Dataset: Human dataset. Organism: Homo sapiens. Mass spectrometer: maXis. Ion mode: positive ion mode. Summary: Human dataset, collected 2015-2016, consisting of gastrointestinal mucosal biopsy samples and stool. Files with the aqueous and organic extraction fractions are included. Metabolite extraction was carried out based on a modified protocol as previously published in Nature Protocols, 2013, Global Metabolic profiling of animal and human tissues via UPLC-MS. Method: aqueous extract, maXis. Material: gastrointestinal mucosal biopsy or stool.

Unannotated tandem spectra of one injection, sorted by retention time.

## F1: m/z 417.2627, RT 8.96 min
{"m_z": [417.263, 415.300, 414.756, 207.049, 349.212, 277.091, 177.105, 414.249, 233.069, 392.751, 259.991, 219.110, 145.013, 415.745, 101.933, 193.033, 146.093, 187.055, 345.048, 321.113, 393.197, 296.067, 392.248, 138.069, 189.043, 251.876, 284.891, 404.016],
 "I": [100, 77, 32, 12, 10, 10, 10, 9, 9, 9, 8, 7, 7, 7, 7, 7, 7, 7, 7, 7, 7, 7, 7, 7, 7, 7, 7, 7]}

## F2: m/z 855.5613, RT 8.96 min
{"m_z": [855.562, 104.107, 485.248, 622.021, 714.859, 266.059, 480.224, 851.316, 189.940, 746.756, 763.315, 835.859, 159.076, 791.878, 130.046, 195.065, 651.191, 780.427, 284.128, 367.689, 580.136, 654.461, 104.060, 326.167, 470.125, 573.902, 429.710, 460.039],
 "I": [100, 3, 2, 2, 2, 2, 2, 2, 2, 2, 2, 2, 2, 2, 2, 2, 2, 2, 2, 2, 2, 2, 2, 2, 2, 2, 2, 2]}

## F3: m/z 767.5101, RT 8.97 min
{"m_z": [767.511, 767.388],
 "I": [100, 1]}

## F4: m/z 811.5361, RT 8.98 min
{"m_z": [811.537, 622.022, 807.584, 763.380, 724.335, 810.008, 440.286, 419.739, 511.769, 630.280, 521.741, 397.721, 454.048, 233.065, 255.238, 120.083, 398.244, 455.712, 156.083, 187.046, 373.135, 434.957, 438.026, 496.243, 698.369, 155.157, 297.113, 569.044],
 "I": [100, 1, 1, 1, 1, 1, 1, 1, 1, 1, 1, 1, 1, 1, 1, 1, 1, 1, 1, 1, 1, 1, 1, 1, 1, 1, 1, 1]}

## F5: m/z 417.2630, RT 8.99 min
{"m_z": [415.301, 417.264, 414.753, 415.755, 233.068, 100.993, 392.739, 184.070, 351.660, 189.009, 279.139, 345.425, 118.922, 242.083, 104.115, 221.070, 260.964, 157.106, 163.028, 201.042, 277.095, 222.009, 177.114, 210.973, 251.080, 154.949, 167.027, 136.081],
 "I": [100, 64, 20, 17, 13, 9, 9, 8, 8, 8, 8, 8, 8, 7, 7, 7, 7, 7, 7, 7, 7, 7, 7, 7, 7, 7, 7, 6]}

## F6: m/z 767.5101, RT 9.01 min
{"m_z": [767.510, 129.103, 765.075, 184.073, 391.120, 622.028, 177.127, 356.085, 486.020, 130.064, 744.050, 702.551, 535.338, 316.177, 498.734, 178.113, 339.232, 340.321, 196.003, 262.120, 537.214, 763.440, 164.013, 175.098, 514.881, 561.285, 680.474, 120.079],
 "I": [100, 1, 1, 1, 1, 1, 1, 1, 1, 1, 1, 1, 1, 1, 1, 1, 1, 1, 1, 1, 1, 1, 1, 1, 1, 1, 1, 1]}

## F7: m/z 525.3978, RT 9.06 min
{"m_z": [184.073, 133.084, 185.077, 522.351, 523.352, 104.109, 124.998, 177.112, 105.110, 186.078, 155.181, 340.291, 258.105, 504.347, 476.294, 433.924, 101.947, 327.203, 199.208, 475.044, 305.306, 437.114, 346.928, 166.070, 185.992, 152.904, 221.985, 216.141],
 "I": [100, 21, 18, 18, 13, 12, 11, 11, 9, 8, 8, 7, 6, 6, 5, 5, 5, 5, 4, 4, 4, 4, 4, 4, 4, 4, 4, 4]}

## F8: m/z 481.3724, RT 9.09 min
{"m_z": [339.290, 133.085, 327.197, 184.078, 155.185, 308.294, 177.109, 199.204, 310.267, 165.088, 181.023, 124.999, 287.133, 340.291, 282.173, 288.193, 141.057, 120.044, 271.154, 428.751, 190.116, 355.008, 341.296, 437.354, 104.107, 185.079, 328.207, 290.312],
 "I": [100, 66, 35, 33, 28, 24, 24, 23, 23, 21, 20, 19, 19, 17, 17, 17, 17, 16, 16, 16, 15, 15, 15, 15, 15, 14, 14, 14]}

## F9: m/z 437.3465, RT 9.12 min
{"m_z": [266.283, 267.285, 284.290, 133.086, 177.109, 412.222, 369.125, 199.214, 435.158, 179.122, 364.259, 266.935, 420.288, 155.018, 323.234, 136.104, 271.124, 195.121, 213.077, 397.169, 265.793, 224.850, 236.986, 251.074, 296.050, 151.044, 247.151, 262.126],
 "I": [100, 21, 18, 10, 9, 8, 8, 8, 8, 7, 7, 7, 7, 7, 7, 7, 7, 6, 6, 6, 6, 6, 6, 6, 6, 6, 6, 6]}

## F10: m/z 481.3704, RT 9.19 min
{"m_z": [341.304, 342.309, 184.071, 339.288, 177.111, 310.308, 104.109, 282.174, 327.196, 340.296, 343.314, 308.307, 207.026, 368.319, 438.501, 156.977, 444.145, 155.011, 402.873, 110.108, 277.097, 367.952, 109.101, 299.065, 183.209, 121.097, 203.113, 348.108],
 "I": [100, 31, 17, 13, 13, 10, 9, 9, 8, 8, 8, 8, 7, 7, 7, 7, 7, 7, 7, 7, 7, 7, 6, 6, 6, 6, 6, 6]}

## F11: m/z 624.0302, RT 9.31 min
{"m_z": [622.028, 540.005, 477.987, 558.016, 475.993, 393.970, 624.031],
 "I": [100, 13, 5, 4, 4, 3, 3]}

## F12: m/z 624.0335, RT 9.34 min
{"m_z": [622.029, 540.006, 477.988, 558.015, 393.970, 455.986],
 "I": [100, 14, 5, 4, 3, 3]}

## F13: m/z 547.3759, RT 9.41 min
{"m_z": [547.379, 487.277, 341.304, 488.285, 146.982, 104.106, 184.071, 463.203, 489.283, 342.308, 186.962, 461.170, 105.111, 250.834, 485.262, 285.261, 444.261, 261.991, 344.771, 405.425, 423.028, 109.100, 310.302, 377.283, 148.985, 224.984, 248.900, 255.095],
 "I": [100, 44, 11, 9, 7, 6, 5, 5, 5, 5, 4, 4, 4, 4, 3, 3, 3, 3, 3, 3, 3, 3, 3, 3, 3, 3, 3, 3]}

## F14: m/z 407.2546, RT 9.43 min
{"m_z": [169.026, 113.000, 337.205, 151.015, 359.238, 341.230, 158.041, 149.129, 170.027, 267.102, 295.188, 323.223, 339.224, 133.068, 135.115, 144.027, 249.949, 364.821, 264.866, 357.224, 276.850, 366.922, 131.973, 136.990, 278.910, 334.935, 264.937, 133.087],
 "I": [100, 81, 17, 15, 15, 13, 11, 10, 10, 10, 10, 10, 10, 10, 10, 10, 10, 10, 9, 9, 9, 9, 9, 9, 9, 9, 9, 9]}

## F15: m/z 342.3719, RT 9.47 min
{"m_z": [342.370, 184.201, 186.220, 187.218, 150.947, 135.140, 270.928, 318.954, 136.939, 155.013, 144.039, 155.139, 295.195, 284.149, 201.205, 214.914, 298.908, 301.140, 177.997, 184.067, 168.957, 188.927, 193.877, 240.232, 296.300, 298.242, 258.248, 181.031],
 "I": [100, 39, 31, 18, 15, 11, 11, 11, 11, 10, 10, 10, 10, 10, 10, 10, 10, 10, 9, 9, 9, 9, 9, 9, 9, 9, 9, 8]}

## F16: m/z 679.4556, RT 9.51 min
{"m_z": [679.461, 622.015, 334.978, 511.670, 320.837, 591.978, 129.101, 346.117, 533.806, 667.493, 464.733, 619.247, 110.070, 505.213, 534.680, 263.139, 464.060, 228.217, 329.710, 593.296, 146.987, 453.942, 181.020, 332.187, 459.543, 500.847, 427.954, 607.074],
 "I": [100, 11, 5, 5, 5, 5, 5, 5, 4, 4, 4, 4, 4, 4, 4, 4, 4, 4, 4, 4, 4, 4, 4, 4, 4, 4, 4, 4]}

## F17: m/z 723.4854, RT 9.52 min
{"m_z": [723.482, 311.155, 475.920, 321.783, 459.496, 549.960, 711.999, 413.467, 569.054, 129.103, 196.974, 206.107, 378.866, 171.108, 207.966, 282.920, 574.732, 466.464, 510.430, 168.104, 260.139, 317.148, 158.998, 206.983, 359.148, 550.974, 579.364, 137.142],
 "I": [100, 10, 9, 9, 9, 9, 9, 9, 9, 8, 8, 8, 8, 8, 8, 8, 8, 8, 8, 7, 7, 7, 7, 7, 7, 7, 7, 7]}

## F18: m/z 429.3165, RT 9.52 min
{"m_z": [429.318, 250.899, 219.929, 188.028, 216.891, 377.268, 197.952, 285.174, 169.024, 163.028, 245.081, 228.924, 241.933, 281.091, 314.862, 384.871, 348.888, 277.818, 291.887, 112.998, 182.096, 368.296, 98.973, 349.871, 201.886, 160.921, 170.032, 291.143],
 "I": [100, 11, 9, 8, 8, 8, 8, 8, 8, 7, 7, 7, 7, 7, 7, 7, 7, 7, 7, 7, 7, 7, 6, 6, 6, 6, 6, 6]}

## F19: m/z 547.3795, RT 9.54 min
{"m_z": [547.378, 184.067, 487.282, 104.105, 165.086, 136.926, 463.226, 488.284, 206.976, 464.212, 293.102, 545.689, 489.145, 370.242, 341.830, 411.677, 448.994, 318.063, 125.000, 188.109, 361.862, 415.968, 440.186, 271.128, 320.232, 341.232, 375.962, 280.768],
 "I": [100, 15, 10, 5, 4, 4, 4, 4, 4, 3, 3, 3, 3, 3, 3, 3, 3, 3, 2, 2, 2, 2, 2, 2, 2, 2, 2, 2]}

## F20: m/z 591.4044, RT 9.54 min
{"m_z": [591.405, 133.158, 146.098, 163.112, 459.006, 333.119, 525.114, 158.036, 490.854, 385.183, 145.971, 506.372, 509.799, 439.673, 243.209, 474.918, 479.091, 547.131, 336.200, 448.193, 325.111, 439.205, 531.110, 208.946, 265.965, 336.813, 413.075, 104.104],
 "I": [100, 3, 3, 3, 3, 2, 2, 2, 2, 2, 2, 2, 2, 2, 2, 2, 2, 2, 2, 2, 2, 2, 2, 2, 2, 2, 2, 2]}

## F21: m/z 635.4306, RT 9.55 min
{"m_z": [635.431, 210.113, 461.730, 399.401, 540.453, 326.200, 305.031, 496.966, 142.999, 263.094, 491.121, 476.919, 491.996, 543.218, 565.394, 134.927, 367.048, 432.797, 544.211, 622.723, 485.174, 573.087, 266.182, 136.913, 325.061, 630.910, 106.116, 232.128],
 "I": [100, 6, 5, 5, 4, 4, 4, 4, 4, 4, 4, 4, 4, 4, 4, 4, 4, 4, 4, 4, 4, 4, 4, 4, 4, 4, 4, 4]}

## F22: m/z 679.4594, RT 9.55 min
{"m_z": [679.459, 622.018, 318.894, 511.310, 545.438, 385.105, 497.847, 427.987, 515.757, 538.451, 148.953, 407.472, 452.226, 467.470, 517.168, 573.787, 605.903, 172.930, 362.877, 607.177, 496.510, 576.250, 338.005, 454.175, 641.013, 530.166, 336.952, 445.299],
 "I": [100, 29, 7, 7, 7, 7, 7, 6, 6, 6, 6, 6, 6, 6, 6, 6, 6, 6, 5, 5, 5, 5, 5, 5, 5, 5, 5, 5]}

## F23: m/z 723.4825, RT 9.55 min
{"m_z": [723.483, 505.754, 576.513, 465.222, 182.080, 626.344, 454.311, 473.202, 193.110, 227.118, 524.143, 581.551, 655.138, 95.082, 411.289, 492.089, 579.819, 395.073, 645.086, 487.289, 272.844, 509.278, 543.135, 102.072, 381.136, 567.422, 538.123, 172.078],
 "I": [100, 8, 7, 7, 7, 7, 7, 7, 7, 7, 7, 7, 7, 6, 6, 6, 6, 6, 6, 6, 6, 6, 6, 6, 6, 6, 6, 6]}

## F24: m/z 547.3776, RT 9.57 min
{"m_z": [547.380, 184.074, 487.281, 479.256, 146.981, 104.107, 488.286, 443.233, 385.207, 247.022, 426.523, 504.279, 461.232, 156.884, 228.990, 315.071, 429.529, 493.693, 209.026, 370.074, 449.251, 534.593, 242.984, 397.153, 401.181, 509.220, 137.065, 481.490],
 "I": [100, 15, 15, 6, 5, 4, 4, 4, 4, 4, 4, 4, 3, 3, 3, 3, 3, 3, 3, 3, 3, 3, 3, 3, 3, 3, 3, 3]}

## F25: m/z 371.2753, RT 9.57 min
{"m_z": [371.274, 285.950, 313.938, 251.927, 229.918, 308.000, 161.126, 248.978, 165.132, 356.006, 138.959, 277.944, 292.997, 353.948, 276.982, 247.929, 356.983, 117.002, 286.948, 341.243, 53.051, 125.995, 144.001, 224.874, 123.030],
 "I": [100, 10, 8, 8, 6, 5, 5, 5, 5, 5, 5, 5, 5, 5, 5, 5, 5, 5, 5, 5, 5, 5, 5, 5, 5]}

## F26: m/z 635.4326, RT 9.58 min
{"m_z": [635.432, 133.087, 623.025, 360.655, 315.382, 136.923, 558.093, 591.542, 407.910, 467.459, 469.098, 181.034, 568.797, 331.364, 332.339, 527.566, 487.983, 258.936, 478.690, 633.422, 633.462, 184.067, 546.233, 615.350, 420.996, 311.931, 261.933, 356.382],
 "I": [100, 5, 5, 5, 4, 4, 4, 4, 4, 4, 4, 4, 4, 4, 4, 4, 4, 4, 4, 4, 4, 4, 4, 4, 4, 4, 4, 4]}

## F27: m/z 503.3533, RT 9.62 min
{"m_z": [503.354, 397.170, 379.155, 415.179, 451.193, 433.193, 342.325, 417.190, 223.953, 381.204, 183.093, 383.159, 426.067, 129.049, 152.902, 401.914, 394.199, 311.039, 298.989, 427.991, 431.850, 168.962, 292.952, 380.809, 417.144, 487.214, 278.960, 418.802],
 "I": [100, 12, 6, 5, 4, 3, 3, 3, 3, 3, 3, 3, 3, 2, 2, 2, 2, 2, 2, 2, 2, 2, 2, 2, 2, 2, 2, 2]}

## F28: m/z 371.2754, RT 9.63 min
{"m_z": [371.275, 313.953, 100.970, 355.953, 150.956, 278.076, 333.933, 351.958, 188.003, 214.975, 249.981, 301.002, 152.061, 180.996, 288.987, 313.206, 292.942, 150.009, 186.155, 282.170, 285.954, 308.993, 222.095, 285.086],
 "I": [100, 7, 6, 6, 5, 5, 5, 5, 5, 5, 5, 5, 5, 5, 5, 5, 4, 4, 4, 4, 4, 4, 4, 4]}

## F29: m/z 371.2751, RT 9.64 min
{"m_z": [371.275, 236.021, 120.973, 247.930, 271.928, 280.979, 278.219, 283.181, 307.995, 214.926, 164.041, 223.854, 244.922, 307.232, 330.198, 197.980, 291.954, 108.952, 119.080, 207.017, 302.883, 307.950],
 "I": [100, 6, 6, 5, 5, 5, 5, 4, 4, 4, 4, 4, 4, 4, 4, 4, 4, 4, 4, 4, 4, 4]}

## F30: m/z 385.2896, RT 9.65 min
{"m_z": [385.290, 168.938, 203.003, 234.901, 288.010, 117.960, 136.062, 292.973, 339.216, 178.893, 293.859, 167.936, 299.192, 258.898, 171.032, 290.922, 309.059, 301.002, 321.211, 351.962, 282.177, 311.011, 152.061, 258.028, 358.229, 366.232, 187.060, 208.905],
 "I": [100, 13, 13, 12, 12, 11, 11, 11, 11, 11, 11, 11, 11, 11, 10, 10, 10, 10, 10, 10, 9, 9, 9, 9, 9, 9, 9, 9]}

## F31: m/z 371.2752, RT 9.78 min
{"m_z": [371.276, 331.947, 279.975, 227.931, 191.931, 311.039, 187.957, 289.949, 168.995, 265.871, 313.945, 178.956, 228.966, 259.064, 270.980, 254.995, 328.999, 266.897, 317.109, 288.940],
 "I": [100, 11, 9, 7, 7, 7, 7, 6, 6, 6, 6, 6, 6, 6, 6, 6, 5, 5, 5, 5]}

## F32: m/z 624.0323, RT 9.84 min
{"m_z": [622.029, 540.004, 558.016, 477.989, 624.032],
 "I": [100, 11, 4, 4, 3]}

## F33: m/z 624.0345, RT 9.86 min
{"m_z": [622.029, 540.004, 477.988, 558.014, 393.970, 624.033],
 "I": [100, 13, 6, 5, 4, 3]}

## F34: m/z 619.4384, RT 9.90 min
{"m_z": [540.005, 477.987, 558.016, 475.992, 455.987, 393.972, 619.436, 415.972, 413.978, 331.954, 541.014, 289.943, 351.959, 478.988, 329.960, 291.938, 290.927, 274.933, 395.966, 457.979, 353.955, 311.945, 206.969, 269.934, 495.992, 333.954, 248.982, 349.966],
 "I": [100, 33, 28, 26, 20, 17, 17, 14, 11, 10, 9, 8, 7, 7, 6, 5, 5, 5, 5, 5, 5, 5, 5, 4, 4, 4, 4, 4]}

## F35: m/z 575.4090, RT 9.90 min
{"m_z": [575.403, 573.314, 318.876, 473.739, 184.070, 391.864, 117.071, 101.887, 252.147, 364.403, 419.951, 131.010, 412.238, 115.965, 190.126, 131.085, 416.857, 285.022, 405.962, 169.094, 397.411, 412.966, 518.790, 571.016, 238.960, 303.094, 184.089, 477.219],
 "I": [100, 11, 11, 11, 10, 10, 9, 9, 9, 9, 9, 9, 9, 9, 9, 9, 9, 8, 8, 8, 8, 8, 8, 8, 8, 8, 8, 8]}

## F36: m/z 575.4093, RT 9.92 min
{"m_z": [575.412, 223.140, 188.940, 515.495, 135.117, 367.918, 573.316, 313.191, 413.978, 444.997, 262.094, 359.439, 528.939, 540.818, 511.986, 147.001, 380.984, 479.099, 124.083, 508.268, 515.224, 380.763, 387.288, 499.276, 449.256, 475.445, 333.934, 414.991],
 "I": [100, 7, 7, 6, 6, 6, 6, 5, 5, 5, 5, 5, 5, 5, 5, 5, 5, 5, 5, 5, 5, 5, 5, 5, 5, 5, 5, 5]}

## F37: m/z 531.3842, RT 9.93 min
{"m_z": [531.387, 475.203, 118.919, 168.953, 150.948, 211.943, 251.080, 382.217, 406.031, 339.782, 428.651, 449.226, 475.241, 405.947, 275.983, 486.222, 474.658, 437.131, 342.115, 446.775, 457.200, 470.060, 471.299, 483.234, 288.977, 324.749, 407.187, 253.112],
 "I": [100, 14, 10, 9, 9, 8, 8, 8, 8, 7, 7, 7, 7, 7, 7, 7, 7, 6, 6, 6, 6, 6, 6, 6, 6, 6, 6, 6]}

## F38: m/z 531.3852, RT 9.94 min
{"m_z": [531.387, 475.220, 150.950, 168.956, 489.217, 256.987, 285.998, 221.085, 196.923, 335.204, 468.818, 310.881, 424.257, 206.928, 447.865, 514.131, 133.084, 368.842, 429.959, 376.352, 118.919, 525.598, 452.425, 267.968, 414.257, 142.912, 176.986, 217.939],
 "I": [100, 16, 14, 12, 8, 6, 6, 6, 6, 5, 5, 5, 5, 5, 5, 5, 5, 5, 5, 5, 5, 5, 5, 5, 5, 5, 5, 5]}

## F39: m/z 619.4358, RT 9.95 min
{"m_z": [540.006, 477.987, 558.015, 393.971, 455.987, 413.977, 475.993, 619.436, 415.973, 331.955, 289.941, 541.008, 353.956, 351.959, 125.990, 371.967, 395.968, 457.982, 269.934, 291.937, 333.949, 435.972, 416.962, 373.969, 290.923, 411.976, 311.946, 349.962],
 "I": [100, 43, 37, 29, 26, 21, 19, 18, 17, 16, 11, 9, 9, 9, 7, 7, 6, 6, 5, 5, 5, 5, 5, 4, 4, 4, 4, 4]}

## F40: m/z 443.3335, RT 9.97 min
{"m_z": [443.333, 393.406, 379.190, 297.271, 184.110, 218.103, 47.075, 430.197, 172.938, 180.924, 300.008, 324.907, 397.193, 315.353, 221.138, 295.366, 371.975, 389.040, 162.917, 205.189, 324.351, 440.846, 292.091, 339.048, 341.238, 361.960, 123.886, 247.908],
 "I": [100, 10, 9, 9, 9, 9, 8, 8, 8, 8, 8, 8, 8, 7, 7, 7, 7, 7, 7, 7, 7, 7, 7, 7, 7, 7, 7, 7]}

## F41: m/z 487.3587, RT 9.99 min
{"m_z": [487.359, 150.949, 206.966, 242.992, 473.206, 447.206, 419.172, 309.230, 397.030, 401.159, 322.222, 369.037, 475.219, 196.968, 405.161, 441.277, 136.928, 208.969, 362.832, 419.252, 457.204, 227.988, 427.255, 176.958, 228.978, 375.303, 379.188, 402.161],
 "I": [100, 9, 6, 6, 6, 5, 5, 5, 5, 5, 5, 5, 4, 4, 4, 4, 4, 4, 4, 4, 4, 4, 4, 4, 4, 4, 4, 4]}

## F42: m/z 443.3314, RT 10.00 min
{"m_z": [443.330, 323.218, 261.130, 246.816, 330.122, 349.197, 353.274, 259.985, 437.808, 152.056, 299.095, 282.836, 154.936, 302.869, 223.069, 145.104, 299.185, 95.084, 267.887, 299.870, 338.195, 224.015, 401.257, 404.104, 133.970, 140.936, 337.206, 347.344],
 "I": [100, 9, 8, 7, 7, 7, 7, 6, 6, 6, 6, 6, 6, 6, 6, 6, 6, 6, 5, 5, 5, 5, 5, 5, 5, 5, 5, 5]}

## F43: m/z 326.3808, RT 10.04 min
{"m_z": [326.380, 186.222, 187.225, 184.206],
 "I": [100, 52, 5, 5]}

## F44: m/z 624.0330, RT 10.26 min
{"m_z": [622.029, 540.006, 477.988, 558.017, 475.991],
 "I": [100, 14, 6, 5, 3]}

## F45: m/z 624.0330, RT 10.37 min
{"m_z": [622.029, 540.005, 477.987, 558.016, 393.971, 624.032],
 "I": [100, 12, 6, 4, 4, 3]}

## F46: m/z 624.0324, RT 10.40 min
{"m_z": [622.029, 540.005, 477.988, 558.015, 475.994, 393.969, 455.985],
 "I": [100, 12, 5, 4, 4, 3, 3]}

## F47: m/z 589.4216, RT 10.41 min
{"m_z": [589.426, 407.480, 329.923, 258.963, 179.002, 174.094, 341.177, 152.054, 479.692, 486.692, 533.710, 143.843, 437.077, 322.941, 409.004, 566.214, 331.889, 344.017, 453.056, 510.038, 260.969, 354.393, 197.938, 261.878, 391.029, 548.342, 319.111, 444.984],
 "I": [100, 7, 7, 7, 7, 7, 7, 7, 6, 6, 6, 6, 6, 6, 6, 6, 6, 6, 6, 6, 6, 6, 6, 6, 6, 6, 6, 6]}

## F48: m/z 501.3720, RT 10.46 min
{"m_z": [501.371, 156.962, 415.194, 231.963, 499.281, 313.089, 150.952, 327.881, 222.918, 118.079, 435.208, 452.252, 323.116, 246.941, 295.178, 131.072, 356.889, 192.966, 433.193, 199.032, 256.984, 341.181, 345.385, 304.878, 305.170, 443.386, 261.058, 326.243],
 "I": [100, 12, 11, 10, 9, 9, 9, 8, 8, 8, 8, 8, 8, 8, 7, 7, 7, 7, 7, 7, 7, 7, 7, 7, 7, 7, 7, 7]}

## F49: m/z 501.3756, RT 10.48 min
{"m_z": [501.374, 136.930, 300.957, 326.398, 330.966, 331.234, 393.983, 431.176, 225.908, 233.077, 238.133, 484.153, 411.891, 127.038, 420.245, 434.796, 195.922, 329.129, 498.269, 385.184, 136.053, 218.859, 230.079, 469.223, 499.303, 321.244, 118.919, 292.020],
 "I": [100, 9, 8, 7, 7, 7, 6, 6, 6, 6, 6, 6, 6, 6, 6, 6, 5, 5, 5, 5, 5, 5, 5, 5, 5, 5, 5, 5]}

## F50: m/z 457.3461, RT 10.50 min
{"m_z": [457.344, 342.312, 331.225, 169.027, 311.127, 313.199, 454.755, 112.000, 453.353, 318.965, 321.294, 415.193, 445.808, 184.072, 257.242, 340.986, 328.302, 269.975, 281.983, 455.246, 244.969, 368.139, 279.891, 301.866, 343.310, 435.273, 393.027, 277.102],
 "I": [100, 26, 19, 17, 13, 13, 12, 12, 12, 12, 12, 11, 11, 11, 11, 11, 11, 11, 11, 10, 10, 10, 10, 10, 10, 10, 10, 9]}

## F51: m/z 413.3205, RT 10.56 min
{"m_z": [413.321, 313.209, 295.195, 311.184, 242.933, 372.206, 207.989, 374.182, 177.095, 349.008, 170.970, 217.101, 303.102, 251.118, 376.885, 182.991, 184.897, 145.066, 295.062, 267.248, 308.877, 214.838, 232.989, 299.195, 337.175, 369.270, 91.055, 139.114],
 "I": [100, 17, 16, 14, 12, 10, 10, 10, 10, 10, 10, 10, 10, 10, 9, 9, 9, 9, 9, 9, 9, 9, 9, 9, 9, 9, 9, 9]}
